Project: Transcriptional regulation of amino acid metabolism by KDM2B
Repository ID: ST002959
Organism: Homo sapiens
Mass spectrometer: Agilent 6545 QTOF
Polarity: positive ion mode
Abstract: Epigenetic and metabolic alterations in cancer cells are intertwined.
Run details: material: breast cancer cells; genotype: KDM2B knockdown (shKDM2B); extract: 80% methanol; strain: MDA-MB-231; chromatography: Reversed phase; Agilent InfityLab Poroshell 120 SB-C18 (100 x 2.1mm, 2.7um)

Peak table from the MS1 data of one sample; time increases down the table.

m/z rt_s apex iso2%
1018.9166 674 2.2e5 -
1019.1174 674 2.2e5 -
849.1018 674 1.9e5 -
231.1585 675 7.7e5 -
849.2661 675 2.9e5 -
416.2642 675 1.7e5 -
134.9963 675 3.9e5 -
183.1012 675 1.8e5 -
766.8524 676 1.8e5 -
276.2162 676 1.8e5 -
235.1683 676 1.7e5 -
699.8826 678 1.0e6 -
798.6286 678 2.0e5 -
712.0051 678 1.8e5 -
830.4234 678 1.7e5 -
105.0718 678 3.7e5 -
761.9452 678 3.0e5 -
857.1868 678 2.8e5 -
798.8312 678 2.5e5 -
157.1222 678 2.4e5 -
799.0293 678 2.2e5 -
762.0561 678 2.2e5 -
761.8319 679 3.2e5 -
856.9370 679 2.3e5 -
365.2536 679 1.9e5 -
290.1956 679 1.9e5 -
1020.0430 680 5.7e5 -
816.0369 680 5.4e5 -
1019.7925 680 5.3e5 -
816.4355 680 4.7e5 -
766.9314 680 2.3e5 -
337.2222 680 1.9e5 -
816.2364 680 5.8e5 -
351.2128 680 3.8e5 -
183.1488 680 3.3e5 -
857.0604 680 3.0e5 -
362.7505 680 2.8e5 -
816.6347 680 2.8e5 -
1019.5420 680 2.4e5 -
761.7217 680 2.1e5 -
304.2116 681 2.4e5 -
815.8337 681 2.1e5 -
276.1803 682 4.9e5 -
1020.5454 682 3.2e5 -
255.1585 682 2.1e5 -
909.7168 682 2.1e5 -
909.9390 682 1.9e5 -
227.2114 683 7.2e5 -
744.9514 683 2.4e5 -
909.8290 683 2.1e5 -
819.1471 683 5.0e5 -
744.7710 683 4.0e5 -
959.6759 683 2.5e5 -
959.4761 683 2.4e5 -
960.0754 683 2.0e5 -
819.2473 684 4.2e5 -
877.4839 684 3.0e5 -
877.2322 684 2.9e5 -
235.1435 684 2.6e5 -
959.8777 684 2.1e5 -
645.3716 685 1.6e6 -
169.1222 685 2.7e5 -
390.2474 685 1.9e5 -
779.4273 685 1.7e5 -
243.2060 685 7.2e5 -
207.1373 686 1.9e5 -
105.0912 687 1.1e6 -
183.1351 687 7.3e5 -
206.2108 687 6.0e5 -
163.1114 687 3.1e5 -
809.0739 687 2.7e5 -
237.1482 687 2.0e5 -
808.9069 687 1.8e5 -
231.1157 688 2.0e5 -
259.1468 689 2.6e5 -
769.5146 689 2.3e5 -
769.2399 690 6.0e5 -
769.4228 690 3.5e5 -
779.6073 690 2.8e5 -
857.4704 690 1.9e5 -
705.1384 690 6.0e5 -
910.2678 690 4.5e5 -
728.6158 690 4.1e5 -
910.5188 690 3.9e5 -
728.4154 690 3.9e5 -
728.8164 690 3.1e5 -
939.8475 690 2.8e5 -
728.2147 690 2.5e5 -
729.0168 690 2.0e5 -
910.0132 690 2.0e5 -
157.1334 690 2.0e5 -
939.7372 690 1.7e5 -
769.1485 691 7.1e5 -
769.3310 691 4.8e5 -
845.9658 691 4.2e5 -
651.0521 691 2.0e5 -
705.4736 691 2.0e5 -
400.2068 692 2.7e5 -
428.2384 692 2.4e5 -
383.1808 692 4.5e5 -
